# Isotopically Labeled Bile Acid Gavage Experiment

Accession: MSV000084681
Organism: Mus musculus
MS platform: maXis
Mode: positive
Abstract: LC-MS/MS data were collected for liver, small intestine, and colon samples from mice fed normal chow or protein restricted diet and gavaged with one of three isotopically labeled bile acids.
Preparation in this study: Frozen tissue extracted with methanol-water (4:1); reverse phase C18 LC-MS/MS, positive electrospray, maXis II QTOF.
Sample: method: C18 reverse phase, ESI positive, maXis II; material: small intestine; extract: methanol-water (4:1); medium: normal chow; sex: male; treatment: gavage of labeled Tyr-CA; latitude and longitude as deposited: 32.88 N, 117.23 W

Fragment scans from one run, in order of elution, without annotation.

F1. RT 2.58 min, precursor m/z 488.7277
120.0802 100
121.0844 11
129.0644 5
129.1013 6
141.1019 5
158.0900 6
173.0560 4
175.1185 9
177.1022 14
191.1180 8
205.0971 5
215.1400 4
229.1199 5
255.1438 22
256.1483 6
272.1721 8
276.1339 5
288.0816 7
326.1815 5
343.2088 19
344.2128 5
458.2369 12

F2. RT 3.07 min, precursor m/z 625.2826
207.1124 10
235.1065 4
407.1561 4
477.9891 5
540.0067 11
622.0284 100
623.0309 26

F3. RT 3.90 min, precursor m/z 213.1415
90.9035 8
95.0053 12
100.0230 6
111.0363 48
112.0373 5
113.0182 14
127.0333 17
129.0473 100
131.0266 7
145.0414 33
151.0692 5
179.0969 8
195.0931 8
195.1307 17
197.1123 8
213.1395 25

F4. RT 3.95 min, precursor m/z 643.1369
86.0974 7
120.0811 5
159.0869 4
199.1765 5
201.1200 4
229.1597 4
333.0638 100
334.0642 19
335.0640 6
464.2161 11
465.2185 4
542.2523 29
543.2530 11
544.2588 6
554.2498 7
560.2617 6
572.2544 7
641.2759 4

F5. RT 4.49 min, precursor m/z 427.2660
79.0528 6
81.0705 7
95.0857 6
121.1018 5
123.0434 6
135.1155 6
139.1101 8
156.0768 7
161.1328 7
165.0533 8
179.1091 5
191.0688 6
195.1001 7
209.1289 6
237.1421 6
244.1172 5
245.1523 6
255.1381 7
329.1717 6
329.2147 7
335.2221 10
351.2146 8
353.2385 6
355.2007 5
361.1791 6
425.2099 11
425.2532 9
427.2671 100

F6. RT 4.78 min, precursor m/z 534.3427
344.2211 12
362.2321 100
363.2365 21
364.2423 5
411.2182 7
429.2303 9
447.2412 22
448.2443 7
465.2527 32
466.2562 7
534.3377 6

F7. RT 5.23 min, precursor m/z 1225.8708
355.2634 57
356.2669 15
373.2739 100
374.2774 26
391.2845 7
799.5723 7
817.5818 23
818.5864 12

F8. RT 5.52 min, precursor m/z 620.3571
145.0599 5
162.0222 13
177.0325 4
179.0486 9
245.2261 5
263.2357 9
269.9373 5
289.9433 5
331.9547 14
351.9579 6
373.9644 4
393.9693 18
395.9668 6
413.9766 10
415.9706 11
455.9859 17
457.9847 7
475.9949 19
477.9877 35
478.9847 5
540.0056 100
541.0052 12
558.0157 26
620.3513 6

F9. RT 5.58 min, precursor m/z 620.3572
145.0611 6
162.0218 14
179.0493 7
245.2254 6
263.2368 8
269.9372 5
289.9435 5
292.9210 4
331.9545 10
351.9576 7
353.9548 4
391.9743 5
393.9692 11
395.9598 5
413.9750 13
415.9718 11
455.9920 17
457.9829 6
473.3062 4
475.9945 17
477.9918 37
478.9844 5
491.3154 4
540.0057 100
541.0121 12
545.3250 4
558.0164 29

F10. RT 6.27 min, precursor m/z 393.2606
95.0900 3
109.0499 3
121.0996 3
337.1968 3
379.3118 11
391.2226 4
393.2614 100

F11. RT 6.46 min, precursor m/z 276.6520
86.0985 16
104.1062 56
112.9915 49
118.9203 14
121.1028 13
124.9972 15
131.0013 33
136.9302 14
149.0101 14
154.9421 12
162.9457 50
170.9154 22
180.9072 14
180.9560 39
184.0732 100
188.9247 18
194.9308 12
195.9362 11
196.9307 52
198.9682 21
210.9671 24
214.9402 27
222.9441 14
237.9931 53
238.9964 15
252.9521 20
256.0040 82
274.0109 14

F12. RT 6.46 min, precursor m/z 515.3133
86.0965 4
104.1067 33
146.9812 17
313.2739 21
459.2480 100
460.2518 14

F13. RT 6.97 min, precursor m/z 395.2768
108.0426 5
123.0413 6
133.0999 4
149.0992 5
181.0828 5
209.0787 5
231.1075 5
273.1027 4
379.3137 14
392.3185 7
393.2184 12
393.3176 9
395.2755 100

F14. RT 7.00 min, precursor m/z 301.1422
118.9192 12
136.9306 100
154.9413 58
161.9622 4
172.9505 25
174.9463 6
190.9636 16
192.9574 27
210.9670 34
228.9776 17
246.9876 5

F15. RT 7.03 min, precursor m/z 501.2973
120.9662 8
195.0022 13
341.3050 40
342.3086 6
381.2975 5
443.2536 16
461.2637 100
462.2683 13

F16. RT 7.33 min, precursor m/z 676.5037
230.1349 13
348.2417 21
348.7440 8
351.2504 100
352.2538 13

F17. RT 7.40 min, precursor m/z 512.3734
95.0849 5
112.0278 17
121.1008 4
131.0014 14
135.1167 6
149.0119 11
167.0213 5
184.1107 5
193.1157 10
223.0487 22
230.1345 54
237.2219 8
239.1400 5
293.1777 39
294.1823 7
311.1886 64
311.2569 12
312.1917 14
329.1993 36
330.2034 6
348.2416 100
348.7440 46
349.2440 10
367.2162 10
385.2253 12

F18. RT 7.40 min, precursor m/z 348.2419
93.0698 5
95.0841 6
109.1017 4
112.0275 13
112.9911 5
121.1012 9
131.0010 35
135.1157 8
149.0113 21
167.0233 6
223.0481 18
230.1358 8
237.2218 6
293.1781 58
294.1815 11
311.1891 100
312.1912 18
329.1993 53
330.2026 11

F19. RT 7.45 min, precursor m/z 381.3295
109.1001 6
111.0383 11
121.0605 6
123.0798 14
127.0333 20
129.0462 23
130.0487 7
139.1135 6
145.0433 27
179.1015 6
205.0853 5
363.3203 11
364.3247 10
381.3305 100

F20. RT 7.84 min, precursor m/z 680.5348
231.1418 8
350.2574 12
350.7594 5
353.2658 100
354.2684 14

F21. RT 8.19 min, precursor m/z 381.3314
111.0370 11
123.0378 3
127.0319 5
129.0478 20
130.0481 4
131.0271 4
145.0422 15
147.0364 3
277.1509 3
348.2877 3
363.3194 19
365.3008 6
381.3281 100

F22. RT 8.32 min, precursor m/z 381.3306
107.0876 3
111.0355 12
121.1010 3
127.0302 3
129.0480 26
131.0271 4
145.0414 18
153.0847 3
165.0517 3
347.2839 6
363.3152 14
364.3190 6
365.2966 8
381.3300 100

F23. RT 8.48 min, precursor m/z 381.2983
111.0372 80
112.0324 27
121.0614 58
129.0475 100
131.0251 35
143.0126 37
145.0409 89
153.0211 27
154.9976 31
170.9937 39
174.9886 33
176.9832 30
185.0062 67
189.0096 28
191.0040 35
193.0810 45
201.0063 27
217.1191 28
221.0755 35
223.0507 41
251.0896 39
251.1246 29
267.1197 28
337.2062 33
363.3231 55
364.3208 52
365.2973 45
379.1731 42

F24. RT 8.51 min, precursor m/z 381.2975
127.0329 28
130.9994 29
143.0011 21
145.0426 32
153.0201 37
157.0152 22
167.0109 27
167.0350 47
169.0196 33
170.9946 77
174.9906 56
175.9922 23
176.9841 45
183.0418 21
184.9852 45
185.0115 97
187.0060 31
189.0058 66
191.0026 28
193.0824 23
199.0001 26
199.0235 24
201.0004 28
203.0227 36
223.0916 20
337.1686 24
363.3171 36
381.2966 100

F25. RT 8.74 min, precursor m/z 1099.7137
126.0510 8
144.0660 5
168.0658 5
186.0766 37
200.9540 6
204.0856 100
205.0898 9
226.9508 16
293.2131 6
307.2239 7
366.1354 21
536.5045 6
554.5197 22
555.5220 6
572.5291 33
573.5234 20
726.5430 9
768.4866 7
778.5480 6
829.5566 5
1085.6544 6
1096.6450 5
1097.6960 6

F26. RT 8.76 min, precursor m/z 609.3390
123.0413 1
158.9630 2
184.0712 2
197.0805 3
200.9527 13
226.9491 2
249.1144 2
391.2063 2
506.3938 2
606.4302 2
607.3137 7
607.4214 2
609.3402 100

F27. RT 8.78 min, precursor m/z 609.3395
123.0431 2
137.0526 2
179.0697 2
200.9510 29
209.0827 3
226.9502 2
249.1063 2
277.1829 2
336.9257 2
463.2182 2
606.4033 2
607.3254 8
607.4218 2
609.3385 100

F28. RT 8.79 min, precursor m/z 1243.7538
186.0757 25
204.0863 56
205.0902 4
366.1385 100
367.1435 18
536.5077 5

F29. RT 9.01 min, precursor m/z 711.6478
95.0851 5
121.0615 5
123.0428 17
181.0461 4
184.0742 12
193.0823 4
195.1001 10
197.0777 7
200.9516 5
223.0910 7
226.9506 8
255.1171 6
271.1145 5
277.1400 4
279.1216 6
311.1454 6
329.2416 7
351.1814 4
367.3192 100
368.3202 31
385.1845 5
409.2541 4
575.5061 13
708.4916 8
709.3449 5
709.4078 5
709.4764 10
709.6130 5

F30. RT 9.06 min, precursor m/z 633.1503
90.9780 4
97.0642 2
109.1050 2
110.1046 2
123.0406 2
137.0962 2
158.9623 5
197.0770 4
216.9247 2
225.0547 2
226.9512 9
237.1088 3
289.2045 2
294.8588 2
349.2345 3
356.0671 3
357.0667 8
358.0640 2
361.0299 3
461.3319 3
631.4927 3
633.1490 100

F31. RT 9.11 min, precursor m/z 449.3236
145.0866 7
158.9630 4
237.1047 4
339.2868 12
340.2932 7
447.3040 7
449.3234 100

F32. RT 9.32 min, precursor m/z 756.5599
184.0725 4
226.9498 1
502.3329 1
756.5602 100

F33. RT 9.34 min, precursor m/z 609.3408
104.1074 2
109.0999 1
123.0387 2
158.9682 1
181.0881 2
184.0724 11
185.0776 2
195.0978 1
200.9521 20
216.9225 1
225.0751 1
226.9492 3
253.1055 1
277.1049 1
336.9273 6
407.2049 1
586.6619 1
606.3699 1
607.3306 8
607.4354 1
609.3402 100

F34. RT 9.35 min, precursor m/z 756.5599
158.9650 1
184.0735 11
200.9524 1
216.9245 1
226.9519 2
756.5611 100

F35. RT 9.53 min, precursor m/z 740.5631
104.1081 7
119.0852 7
137.0571 8
146.9798 8
158.9641 11
163.0721 7
184.0725 100
200.9515 47
216.9214 25
226.9484 20
264.9290 7
336.9316 29
339.2285 20
361.2779 8
472.9063 8
477.3615 6
507.4204 18
509.4099 6
560.4948 13
561.5226 8
601.5177 22
602.5244 10
617.5158 9
684.4879 7
737.5066 16
737.6459 10
738.6464 7
740.5629 93

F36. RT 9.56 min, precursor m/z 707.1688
184.0729 100
185.0762 5
226.9522 4
707.1675 54

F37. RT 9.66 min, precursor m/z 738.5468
158.9640 1
164.9198 1
184.0749 1
200.9535 1
216.9225 1
226.9487 1
311.2567 1
484.3236 1
507.4169 1
508.4175 1
560.4970 1
597.4818 1
735.4782 1
738.5486 100

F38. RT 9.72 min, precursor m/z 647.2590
142.9382 29
164.9201 100
166.9158 6
232.9069 45
645.4722 5

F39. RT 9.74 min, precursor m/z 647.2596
142.9381 24
164.9197 100
166.9176 8
232.9071 33

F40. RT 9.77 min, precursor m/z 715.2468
123.0389 5
142.9383 16
158.9626 6
164.9205 100
166.9147 7
174.9508 5
184.0736 9
200.9541 8
210.9232 5
226.9520 8
232.9072 84
234.9053 5
300.8932 11
511.2772 4
577.5253 17
578.5236 8
647.2598 5
713.4538 4

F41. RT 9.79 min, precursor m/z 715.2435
123.0401 10
142.9377 26
158.9621 6
164.9200 100
166.9149 6
174.9543 5
184.0706 12
216.9249 5
226.9492 5
232.9065 75
234.9064 7
300.8957 9
310.9225 6
378.9153 4
577.5212 23
578.5229 8
647.2652 6
713.3708 5

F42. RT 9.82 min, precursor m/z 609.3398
142.9384 2
158.9633 3
164.9200 8
200.9511 42
226.9503 2
336.9239 6
607.3232 8
609.3389 100

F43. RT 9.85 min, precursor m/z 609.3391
123.0405 2
142.9395 3
158.9631 3
164.9191 9
200.9520 49
226.9518 5
336.9267 5
607.3220 6
609.3399 100

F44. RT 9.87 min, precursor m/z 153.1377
96.0781 4
97.0840 4
125.1073 11
137.1106 3
153.1383 100

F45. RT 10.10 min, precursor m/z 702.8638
137.0578 5
158.9644 26
184.0741 38
200.9529 7
216.9238 4
226.9513 100
227.9521 6
238.1162 4
294.9375 10
362.9250 11

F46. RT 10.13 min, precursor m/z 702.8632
90.9761 5
158.9643 30
184.0721 52
195.1007 4
197.0764 5
200.9545 7
216.9228 9
226.9512 100
227.9543 9
294.9383 10
362.9265 20
430.9125 5
699.3771 5

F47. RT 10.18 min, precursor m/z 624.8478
158.9638 7
216.9224 11
226.9510 14
540.0056 10
622.0290 100
623.0297 16

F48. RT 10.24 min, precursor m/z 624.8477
158.9633 9
200.9512 5
216.9219 12
226.9507 15
477.9890 5
540.0052 8
622.0299 100
623.0328 17

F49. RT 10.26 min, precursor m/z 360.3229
90.9759 100
158.9635 73
162.9923 5
184.8918 5
226.9509 21
340.2300 15
341.2265 5
358.3692 6

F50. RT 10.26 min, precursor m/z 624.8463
90.9762 5
158.9641 13
200.9515 5
216.9205 11
226.9504 21
540.0062 9
622.0281 100
623.0307 17

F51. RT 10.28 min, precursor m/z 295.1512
90.9761 100
158.9638 24
177.0901 5
179.0676 25
181.0820 4
195.1007 7
226.9497 19
235.0921 11
235.1272 8
237.1094 17
238.1161 7
293.1366 11
293.1681 5
